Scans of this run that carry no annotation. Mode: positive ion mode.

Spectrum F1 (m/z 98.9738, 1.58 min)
VERY STRONG (above 70% of base peak) | 98.974
WEAK (below 10%) | 83.048

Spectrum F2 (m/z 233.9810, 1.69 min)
VERY STRONG (above 70% of base peak) | 132.958
STRONG (30-70%) | 150.972 174.964 192.976 209.983
MEDIUM (10-30%) | 150.938 156.957 173.962 191.968 208.990

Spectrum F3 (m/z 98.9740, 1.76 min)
VERY STRONG (above 70% of base peak) | 98.974
WEAK (below 10%) | 97.968 99.110

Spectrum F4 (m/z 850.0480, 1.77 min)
VERY STRONG (above 70% of base peak) | 807.998
STRONG (30-70%) | 850.047
MEDIUM (10-30%) | 359.949 379.042 409.943 675.988 695.995 808.984
WEAK (below 10%) | 563.961 583.965

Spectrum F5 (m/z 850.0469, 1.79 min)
VERY STRONG (above 70% of base peak) | 807.994
MEDIUM (10-30%) | 563.970 675.979 809.001 850.042
WEAK (below 10%) | 452.972 523.955 566.950 583.996 674.694

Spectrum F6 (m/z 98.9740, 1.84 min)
VERY STRONG (above 70% of base peak) | 98.974

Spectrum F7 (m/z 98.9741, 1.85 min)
VERY STRONG (above 70% of base peak) | 98.974

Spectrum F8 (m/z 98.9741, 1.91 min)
VERY STRONG (above 70% of base peak) | 98.974

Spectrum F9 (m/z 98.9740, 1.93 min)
VERY STRONG (above 70% of base peak) | 98.974
WEAK (below 10%) | 98.058 99.066 99.340

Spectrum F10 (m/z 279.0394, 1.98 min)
VERY STRONG (above 70% of base peak) | 177.008
STRONG (30-70%) | 98.973 158.993 195.017
MEDIUM (10-30%) | 146.996 184.995 219.014 220.023 237.020
WEAK (below 10%) | 217.053

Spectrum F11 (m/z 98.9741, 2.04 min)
VERY STRONG (above 70% of base peak) | 98.974
WEAK (below 10%) | 98.951

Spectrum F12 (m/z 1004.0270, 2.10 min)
VERY STRONG (above 70% of base peak) | 943.987
MEDIUM (10-30%) | 84.080 894.036 944.990
WEAK (below 10%) | 440.704 494.855 498.489 513.051 619.263 988.565

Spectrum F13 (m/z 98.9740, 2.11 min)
VERY STRONG (above 70% of base peak) | 98.974

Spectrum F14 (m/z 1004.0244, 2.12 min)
VERY STRONG (above 70% of base peak) | 943.990
MEDIUM (10-30%) | 789.986 887.276 945.001
WEAK (below 10%) | 497.397 529.634 604.537 784.335 922.039 944.917

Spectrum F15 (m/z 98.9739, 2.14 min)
VERY STRONG (above 70% of base peak) | 98.974

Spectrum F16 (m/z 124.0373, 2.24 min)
VERY STRONG (above 70% of base peak) | 124.037
WEAK (below 10%) | 80.008 80.049 101.005

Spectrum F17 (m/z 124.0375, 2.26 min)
VERY STRONG (above 70% of base peak) | 124.039
WEAK (below 10%) | 95.048

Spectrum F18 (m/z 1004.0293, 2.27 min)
VERY STRONG (above 70% of base peak) | 943.985
STRONG (30-70%) | 944.984
MEDIUM (10-30%) | 86.096 136.065 734.885 825.758 945.059 946.026 984.523
WEAK (below 10%) | 664.932

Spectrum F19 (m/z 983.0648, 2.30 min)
VERY STRONG (above 70% of base peak) | 922.010
MEDIUM (10-30%) | 789.987 923.006
WEAK (below 10%) | 228.909 361.914 380.932 449.408 526.505 868.498 924.016

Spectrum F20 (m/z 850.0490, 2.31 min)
VERY STRONG (above 70% of base peak) | 808.000
STRONG (30-70%) | 850.039
MEDIUM (10-30%) | 451.950 675.987 808.993
WEAK (below 10%) | 227.925 319.926 393.958 675.838 693.983

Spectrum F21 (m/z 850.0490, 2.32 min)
VERY STRONG (above 70% of base peak) | 808.001
STRONG (30-70%) | 850.044
MEDIUM (10-30%) | 807.906 809.000
WEAK (below 10%) | 226.909 299.922 411.942 471.948 555.772 675.984

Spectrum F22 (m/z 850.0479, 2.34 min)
VERY STRONG (above 70% of base peak) | 808.001
STRONG (30-70%) | 850.046
MEDIUM (10-30%) | 675.980 808.996 809.992
WEAK (below 10%) | 319.931 342.936 366.029 583.948 786.947

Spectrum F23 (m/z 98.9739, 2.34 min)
VERY STRONG (above 70% of base peak) | 98.974
WEAK (below 10%) | 98.509

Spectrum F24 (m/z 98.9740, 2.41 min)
VERY STRONG (above 70% of base peak) | 98.974
WEAK (below 10%) | 87.004

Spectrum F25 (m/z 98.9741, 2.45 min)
VERY STRONG (above 70% of base peak) | 98.975
WEAK (below 10%) | 90.156

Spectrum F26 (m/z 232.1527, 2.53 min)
VERY STRONG (above 70% of base peak) | 232.151
STRONG (30-70%) | 85.026
MEDIUM (10-30%) | 113.960 132.963 140.006 144.956
WEAK (below 10%) | 98.977 116.985 162.958 209.981

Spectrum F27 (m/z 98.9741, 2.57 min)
VERY STRONG (above 70% of base peak) | 98.974
WEAK (below 10%) | 90.153

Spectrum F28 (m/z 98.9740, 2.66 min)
VERY STRONG (above 70% of base peak) | 98.973

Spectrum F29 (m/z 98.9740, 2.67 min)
VERY STRONG (above 70% of base peak) | 98.974
WEAK (below 10%) | 74.950 89.464

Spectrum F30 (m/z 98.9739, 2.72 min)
VERY STRONG (above 70% of base peak) | 98.974
WEAK (below 10%) | 99.140

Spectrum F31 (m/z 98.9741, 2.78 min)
VERY STRONG (above 70% of base peak) | 98.974

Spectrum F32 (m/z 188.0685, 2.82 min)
VERY STRONG (above 70% of base peak) | 188.069
STRONG (30-70%) | 146.060
MEDIUM (10-30%) | 98.974 118.065 143.072
WEAK (below 10%) | 116.988 126.986 127.953 136.998 144.076

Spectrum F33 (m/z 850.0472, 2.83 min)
VERY STRONG (above 70% of base peak) | 807.999
STRONG (30-70%) | 850.050
MEDIUM (10-30%) | 328.971 675.981 809.004
WEAK (below 10%) | 155.981 308.963 613.935 626.130 807.868

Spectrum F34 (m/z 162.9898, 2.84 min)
VERY STRONG (above 70% of base peak) | 144.981
STRONG (30-70%) | 98.974 145.008 162.989
MEDIUM (10-30%) | 102.965 114.000 116.987 119.948 123.000 138.956

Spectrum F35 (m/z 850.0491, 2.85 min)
VERY STRONG (above 70% of base peak) | 808.002
STRONG (30-70%) | 850.041
MEDIUM (10-30%) | 543.964 675.985 808.998
WEAK (below 10%) | 139.051 254.958 459.727 503.951 510.916

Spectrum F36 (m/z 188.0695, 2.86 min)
VERY STRONG (above 70% of base peak) | 188.068
STRONG (30-70%) | 146.057
MEDIUM (10-30%) | 98.974 118.066 147.062 166.052
WEAK (below 10%) | 135.997 143.003 159.080 161.017

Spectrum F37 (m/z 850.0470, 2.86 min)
VERY STRONG (above 70% of base peak) | 808.000
STRONG (30-70%) | 850.046
MEDIUM (10-30%) | 675.990 809.005
WEAK (below 10%) | 359.939 388.986 472.859 543.962 680.795 682.295

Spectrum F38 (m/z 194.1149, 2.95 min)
VERY STRONG (above 70% of base peak) | 194.115
STRONG (30-70%) | 135.044
MEDIUM (10-30%) | 140.001 171.987 175.017
WEAK (below 10%) | 123.004 156.935 161.048 170.009 184.001

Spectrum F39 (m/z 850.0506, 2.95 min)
VERY STRONG (above 70% of base peak) | 807.997
STRONG (30-70%) | 850.043
MEDIUM (10-30%) | 675.960 695.987 808.999
WEAK (below 10%) | 80.949 337.267 386.829 693.853 706.744

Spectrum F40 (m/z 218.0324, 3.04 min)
VERY STRONG (above 70% of base peak) | 158.998 177.006
STRONG (30-70%) | 98.974 195.015
MEDIUM (10-30%) | 116.985 134.992 140.000 200.975
WEAK (below 10%) | 129.977 199.995

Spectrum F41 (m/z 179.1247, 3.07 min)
VERY STRONG (above 70% of base peak) | 119.048 179.124
MEDIUM (10-30%) | 91.056 91.999 120.050
WEAK (below 10%) | 92.059 116.984 121.064 134.992 158.010

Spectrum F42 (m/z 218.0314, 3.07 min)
VERY STRONG (above 70% of base peak) | 98.974
STRONG (30-70%) | 177.007
MEDIUM (10-30%) | 116.987 140.001 156.978 158.996 174.982 175.970 195.018 198.916

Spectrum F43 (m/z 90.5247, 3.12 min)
VERY STRONG (above 70% of base peak) | 87.003
MEDIUM (10-30%) | 77.998
WEAK (below 10%) | 82.997 88.023

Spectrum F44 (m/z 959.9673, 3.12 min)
VERY STRONG (above 70% of base peak) | 959.970
MEDIUM (10-30%) | 727.789 827.126 840.239 922.019
WEAK (below 10%) | 318.179 507.945 677.902 708.081 940.970

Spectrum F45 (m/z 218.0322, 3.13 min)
VERY STRONG (above 70% of base peak) | 98.974
STRONG (30-70%) | 158.988 159.007 173.986 177.012 195.012
MEDIUM (10-30%) | 129.983 140.006 158.005 194.981

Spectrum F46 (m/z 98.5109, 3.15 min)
VERY STRONG (above 70% of base peak) | 87.003
STRONG (30-70%) | 96.010

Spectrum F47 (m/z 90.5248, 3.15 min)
VERY STRONG (above 70% of base peak) | 87.004
STRONG (30-70%) | 77.997
MEDIUM (10-30%) | 78.498 79.015

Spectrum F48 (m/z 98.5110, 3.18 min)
VERY STRONG (above 70% of base peak) | 77.998
STRONG (30-70%) | 86.002 96.009
MEDIUM (10-30%) | 87.004 90.005 90.945

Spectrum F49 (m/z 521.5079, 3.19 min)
VERY STRONG (above 70% of base peak) | 498.498
STRONG (30-70%) | 507.490
MEDIUM (10-30%) | 143.023 346.794 368.448 442.979 481.929 498.453 498.732 511.017

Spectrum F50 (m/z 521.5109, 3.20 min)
VERY STRONG (above 70% of base peak) | 498.495
MEDIUM (10-30%) | 442.485 507.493 508.495 510.000
WEAK (below 10%) | 136.059 395.452 432.477 462.301 510.056

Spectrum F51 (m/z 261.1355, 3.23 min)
VERY STRONG (above 70% of base peak) | 177.005
STRONG (30-70%) | 98.974 158.993 195.017 261.134
MEDIUM (10-30%) | 86.094 158.013 191.968 200.020 219.029

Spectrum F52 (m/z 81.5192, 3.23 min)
VERY STRONG (above 70% of base peak) | 79.017
STRONG (30-70%) | 76.515
WEAK (below 10%) | 77.503

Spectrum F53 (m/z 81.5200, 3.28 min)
VERY STRONG (above 70% of base peak) | 79.016
MEDIUM (10-30%) | 76.513 78.540 79.513

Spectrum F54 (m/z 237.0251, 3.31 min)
VERY STRONG (above 70% of base peak) | 177.009
STRONG (30-70%) | 155.972 158.995 175.968 177.052 194.993 195.009 237.026
MEDIUM (10-30%) | 193.979 196.961

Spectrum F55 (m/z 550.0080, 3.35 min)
VERY STRONG (above 70% of base peak) | 526.989
STRONG (30-70%) | 528.496 531.509
MEDIUM (10-30%) | 133.967 339.945 480.368 519.496 527.475 527.985 538.495

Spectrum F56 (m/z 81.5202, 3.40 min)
VERY STRONG (above 70% of base peak) | 79.016
MEDIUM (10-30%) | 75.002 76.515

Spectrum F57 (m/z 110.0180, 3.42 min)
VERY STRONG (above 70% of base peak) | 87.003 99.014
STRONG (30-70%) | 77.996 96.009
MEDIUM (10-30%) | 78.108

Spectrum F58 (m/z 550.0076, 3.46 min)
VERY STRONG (above 70% of base peak) | 526.993
STRONG (30-70%) | 526.511 531.505
MEDIUM (10-30%) | 115.957 475.530 509.977 527.505 538.509 540.011 540.507

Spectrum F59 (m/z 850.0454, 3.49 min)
VERY STRONG (above 70% of base peak) | 807.998
MEDIUM (10-30%) | 809.024 850.043
WEAK (below 10%) | 319.928 321.952 357.942 543.964 675.932 675.978 702.234

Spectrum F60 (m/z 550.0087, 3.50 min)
VERY STRONG (above 70% of base peak) | 526.995
STRONG (30-70%) | 526.504
MEDIUM (10-30%) | 443.940 506.957 525.981 527.492 528.498 531.510 540.509 540.999

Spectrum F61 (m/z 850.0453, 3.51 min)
VERY STRONG (above 70% of base peak) | 808.003
STRONG (30-70%) | 850.050
MEDIUM (10-30%) | 359.036 675.986 807.826 808.998
WEAK (below 10%) | 322.935 386.978 650.892 655.978

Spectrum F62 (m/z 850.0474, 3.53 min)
VERY STRONG (above 70% of base peak) | 807.994 850.045
MEDIUM (10-30%) | 227.929 320.912 345.986 451.950 521.920 675.977 809.004 833.072

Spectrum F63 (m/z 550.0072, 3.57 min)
VERY STRONG (above 70% of base peak) | 526.997
MEDIUM (10-30%) | 525.996 528.505
WEAK (below 10%) | 133.971 245.934 274.117 328.037 396.827 540.519 546.917

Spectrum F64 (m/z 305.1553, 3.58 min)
VERY STRONG (above 70% of base peak) | 305.153
MEDIUM (10-30%) | 216.122
WEAK (below 10%) | 113.059 185.076 243.014 262.976 263.974 277.886 284.030 286.154

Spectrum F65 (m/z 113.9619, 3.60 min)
VERY STRONG (above 70% of base peak) | 113.964
STRONG (30-70%) | 90.946
MEDIUM (10-30%) | 89.997 99.005
WEAK (below 10%) | 89.965 100.943 108.959

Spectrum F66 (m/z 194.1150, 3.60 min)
VERY STRONG (above 70% of base peak) | 194.118
MEDIUM (10-30%) | 119.050 135.040 152.950
WEAK (below 10%) | 98.047 111.912 133.074 146.019 148.974 151.979

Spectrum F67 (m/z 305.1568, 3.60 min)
VERY STRONG (above 70% of base peak) | 305.156
MEDIUM (10-30%) | 76.037 86.082 140.073 187.063 189.122 303.114
WEAK (below 10%) | 185.991 247.903 266.980

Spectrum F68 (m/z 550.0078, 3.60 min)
VERY STRONG (above 70% of base peak) | 526.994
MEDIUM (10-30%) | 115.957 229.922 312.921 353.001 454.930 510.899 525.984 527.493 532.230

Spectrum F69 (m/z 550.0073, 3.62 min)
VERY STRONG (above 70% of base peak) | 526.990
STRONG (30-70%) | 527.499 531.511
MEDIUM (10-30%) | 115.957 136.064 163.003 267.095 395.479 526.486 526.506

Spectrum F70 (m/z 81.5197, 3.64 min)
VERY STRONG (above 70% of base peak) | 79.016

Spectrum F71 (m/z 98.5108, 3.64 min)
VERY STRONG (above 70% of base peak) | 87.003
MEDIUM (10-30%) | 97.009

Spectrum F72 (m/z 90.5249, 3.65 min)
VERY STRONG (above 70% of base peak) | 87.002
STRONG (30-70%) | 79.019
MEDIUM (10-30%) | 77.996 86.981
WEAK (below 10%) | 81.938 83.947 88.019

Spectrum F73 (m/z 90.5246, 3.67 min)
VERY STRONG (above 70% of base peak) | 87.002
STRONG (30-70%) | 77.998 79.016
MEDIUM (10-30%) | 82.996 88.024
WEAK (below 10%) | 78.999

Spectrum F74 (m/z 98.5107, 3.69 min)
VERY STRONG (above 70% of base peak) | 86.008 87.004
STRONG (30-70%) | 88.007 96.006

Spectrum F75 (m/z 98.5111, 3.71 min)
VERY STRONG (above 70% of base peak) | 87.004
MEDIUM (10-30%) | 82.996 86.007 90.009
WEAK (below 10%) | 96.008

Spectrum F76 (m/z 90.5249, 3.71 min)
VERY STRONG (above 70% of base peak) | 87.003
STRONG (30-70%) | 77.999
MEDIUM (10-30%) | 78.499 78.518 87.503
WEAK (below 10%) | 88.522

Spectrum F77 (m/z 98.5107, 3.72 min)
VERY STRONG (above 70% of base peak) | 87.003
MEDIUM (10-30%) | 77.998
WEAK (below 10%) | 94.894

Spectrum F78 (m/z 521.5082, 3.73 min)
VERY STRONG (above 70% of base peak) | 498.495
STRONG (30-70%) | 507.496
MEDIUM (10-30%) | 136.059 168.980 185.942 217.000 367.096 424.446 436.222 508.025

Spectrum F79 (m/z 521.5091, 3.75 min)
VERY STRONG (above 70% of base peak) | 498.492
STRONG (30-70%) | 507.499
MEDIUM (10-30%) | 340.163 395.477 397.919 454.933 462.989 498.983 499.491 519.015

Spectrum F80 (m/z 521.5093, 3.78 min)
VERY STRONG (above 70% of base peak) | 498.489
STRONG (30-70%) | 507.503
MEDIUM (10-30%) | 508.003 519.015
WEAK (below 10%) | 442.495 489.476 498.993 508.475 508.521 510.493

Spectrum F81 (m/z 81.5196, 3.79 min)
VERY STRONG (above 70% of base peak) | 79.017
STRONG (30-70%) | 76.515
MEDIUM (10-30%) | 79.061 79.521

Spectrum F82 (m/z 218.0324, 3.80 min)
VERY STRONG (above 70% of base peak) | 140.003 158.995 195.014
STRONG (30-70%) | 89.059 116.976 123.080 152.979 156.976 158.007 177.003

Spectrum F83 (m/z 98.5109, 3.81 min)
VERY STRONG (above 70% of base peak) | 76.998 87.004 88.004
STRONG (30-70%) | 77.998

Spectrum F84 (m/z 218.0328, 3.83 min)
VERY STRONG (above 70% of base peak) | 98.975
STRONG (30-70%) | 95.015 140.006 144.028 153.036 159.005 177.009 194.112 195.011
MEDIUM (10-30%) | 134.996

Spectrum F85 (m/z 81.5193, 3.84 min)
VERY STRONG (above 70% of base peak) | 79.019
MEDIUM (10-30%) | 79.084

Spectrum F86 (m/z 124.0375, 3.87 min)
VERY STRONG (above 70% of base peak) | 124.038
MEDIUM (10-30%) | 113.961
WEAK (below 10%) | 84.045 112.047 115.945

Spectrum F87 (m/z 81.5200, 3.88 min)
VERY STRONG (above 70% of base peak) | 79.017
MEDIUM (10-30%) | 76.517

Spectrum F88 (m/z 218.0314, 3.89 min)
VERY STRONG (above 70% of base peak) | 98.971 158.995
STRONG (30-70%) | 171.057 195.019
MEDIUM (10-30%) | 132.049 134.994 152.994 158.010 179.147 201.083

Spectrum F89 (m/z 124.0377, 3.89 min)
VERY STRONG (above 70% of base peak) | 124.038
MEDIUM (10-30%) | 113.958
WEAK (below 10%) | 78.035 80.045 87.905 102.962 105.130 117.956

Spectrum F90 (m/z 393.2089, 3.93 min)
VERY STRONG (above 70% of base peak) | 393.211
WEAK (below 10%) | 136.057 158.999 182.996 329.014 337.955 338.312 340.711 350.943 353.031

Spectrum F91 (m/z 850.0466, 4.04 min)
VERY STRONG (above 70% of base peak) | 807.997
STRONG (30-70%) | 850.049
MEDIUM (10-30%) | 810.001
WEAK (below 10%) | 171.119 227.922 350.956 656.158 675.965 794.970 808.987

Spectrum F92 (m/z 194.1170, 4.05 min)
VERY STRONG (above 70% of base peak) | 194.115
MEDIUM (10-30%) | 97.990 121.063 133.085 133.956 135.042 149.018 152.924 163.945 172.978

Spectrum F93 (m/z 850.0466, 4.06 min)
VERY STRONG (above 70% of base peak) | 807.995
STRONG (30-70%) | 850.042
MEDIUM (10-30%) | 319.038 809.023
WEAK (below 10%) | 453.001 550.891 554.256 584.931 603.721 848.396

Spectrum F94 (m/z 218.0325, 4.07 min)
VERY STRONG (above 70% of base peak) | 140.000 176.973 177.006
STRONG (30-70%) | 98.971 104.962 158.995 160.939
MEDIUM (10-30%) | 155.967 195.002 195.024

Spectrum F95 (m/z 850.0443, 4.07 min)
VERY STRONG (above 70% of base peak) | 807.997
STRONG (30-70%) | 850.042
MEDIUM (10-30%) | 634.049 675.979 809.003 846.903
WEAK (below 10%) | 212.968 502.820 766.507 807.866

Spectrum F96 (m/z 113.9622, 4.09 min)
VERY STRONG (above 70% of base peak) | 113.962
MEDIUM (10-30%) | 90.946 100.942
WEAK (below 10%) | 88.022 101.939 111.008

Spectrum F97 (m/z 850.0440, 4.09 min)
VERY STRONG (above 70% of base peak) | 808.000
MEDIUM (10-30%) | 675.990 759.261 808.949 850.045
WEAK (below 10%) | 543.966 558.675 640.882 809.015 828.754

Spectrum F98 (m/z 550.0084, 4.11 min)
VERY STRONG (above 70% of base peak) | 526.989
STRONG (30-70%) | 115.959 129.097 526.499 527.488 531.515
MEDIUM (10-30%) | 131.003 453.950 457.967 510.531

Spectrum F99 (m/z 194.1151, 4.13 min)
VERY STRONG (above 70% of base peak) | 194.115
MEDIUM (10-30%) | 135.043 169.991 171.988
WEAK (below 10%) | 81.076 99.988 170.960 176.030 177.033 186.054

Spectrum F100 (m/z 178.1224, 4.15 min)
VERY STRONG (above 70% of base peak) | 178.122
MEDIUM (10-30%) | 98.972 100.028 119.049 135.041 146.994 154.040 160.963 175.021
WEAK (below 10%) | 136.922

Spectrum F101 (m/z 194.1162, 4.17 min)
VERY STRONG (above 70% of base peak) | 194.115
MEDIUM (10-30%) | 107.045 133.085 135.045 153.021 155.031 182.058
WEAK (below 10%) | 131.002 148.025 167.027

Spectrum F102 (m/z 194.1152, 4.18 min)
VERY STRONG (above 70% of base peak) | 194.117
MEDIUM (10-30%) | 99.983 149.031 168.024
WEAK (below 10%) | 109.061 135.038 169.948 184.068 185.068

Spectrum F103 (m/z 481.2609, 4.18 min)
VERY STRONG (above 70% of base peak) | 481.262
MEDIUM (10-30%) | 297.088 339.960 448.855
WEAK (below 10%) | 151.033 264.105 274.071 437.968 453.729 455.512

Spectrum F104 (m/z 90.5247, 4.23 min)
VERY STRONG (above 70% of base peak) | 87.003
MEDIUM (10-30%) | 77.999 79.018 83.996 88.024

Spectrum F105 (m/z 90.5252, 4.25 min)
VERY STRONG (above 70% of base peak) | 87.002
MEDIUM (10-30%) | 77.997 78.044 82.993 88.024
WEAK (below 10%) | 77.884

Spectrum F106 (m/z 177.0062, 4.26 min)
VERY STRONG (above 70% of base peak) | 172.031 173.039
STRONG (30-70%) | 97.992 98.967 119.042 135.110 152.964 153.023 158.995 177.002

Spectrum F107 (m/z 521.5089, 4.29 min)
VERY STRONG (above 70% of base peak) | 498.495
STRONG (30-70%) | 503.312 507.503
MEDIUM (10-30%) | 243.118 395.476 433.938 442.483 489.485 498.998 509.999

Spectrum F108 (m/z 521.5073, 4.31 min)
VERY STRONG (above 70% of base peak) | 498.494 507.494
MEDIUM (10-30%) | 175.963 341.918 489.485 498.987 500.507 503.303
WEAK (below 10%) | 272.922 341.103

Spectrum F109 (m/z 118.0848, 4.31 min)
VERY STRONG (above 70% of base peak) | 118.085
MEDIUM (10-30%) | 74.937 115.053

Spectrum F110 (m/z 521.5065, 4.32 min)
VERY STRONG (above 70% of base peak) | 498.489
STRONG (30-70%) | 498.996 507.502
MEDIUM (10-30%) | 256.962 386.151 416.029 452.277 452.958 503.298 509.996

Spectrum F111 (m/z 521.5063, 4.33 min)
VERY STRONG (above 70% of base peak) | 498.491 507.499
MEDIUM (10-30%) | 308.024 441.930 499.000 503.298 508.005 508.458 510.007 519.050

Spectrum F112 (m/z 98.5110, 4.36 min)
VERY STRONG (above 70% of base peak) | 87.002
MEDIUM (10-30%) | 96.009

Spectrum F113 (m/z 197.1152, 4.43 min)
VERY STRONG (above 70% of base peak) | 155.975
STRONG (30-70%) | 173.983 197.116
MEDIUM (10-30%) | 115.958 132.958 133.098 161.091 178.084 179.102
WEAK (below 10%) | 155.946

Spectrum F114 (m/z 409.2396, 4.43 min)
VERY STRONG (above 70% of base peak) | 409.238
WEAK (below 10%) | 120.081 181.107 233.160 240.944 289.011 319.203 338.128 368.909 404.313

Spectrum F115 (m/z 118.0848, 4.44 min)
VERY STRONG (above 70% of base peak) | 118.084
MEDIUM (10-30%) | 98.972
WEAK (below 10%) | 91.049 107.019 113.948 115.035

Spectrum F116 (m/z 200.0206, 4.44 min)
VERY STRONG (above 70% of base peak) | 98.975
STRONG (30-70%) | 195.017
MEDIUM (10-30%) | 100.989 116.982 116.995 143.047 158.010 158.995 176.978 177.012

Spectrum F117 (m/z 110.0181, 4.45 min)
VERY STRONG (above 70% of base peak) | 87.003
STRONG (30-70%) | 86.006 96.005 99.005
MEDIUM (10-30%) | 77.999 82.996 90.005 95.009 95.028 100.033

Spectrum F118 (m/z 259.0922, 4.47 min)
VERY STRONG (above 70% of base peak) | 259.096
STRONG (30-70%) | 158.997
MEDIUM (10-30%) | 98.977 123.993 196.020 218.027 219.095 226.030 234.944 235.998

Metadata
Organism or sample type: Mus musculus
MS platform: Bruker impact HD (Q-TOF)
Study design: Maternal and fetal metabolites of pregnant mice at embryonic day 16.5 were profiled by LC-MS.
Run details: time: embryonic day 16.5
Study: Maternal and fetal metabolites GF/SPF E16.5 (mouse)
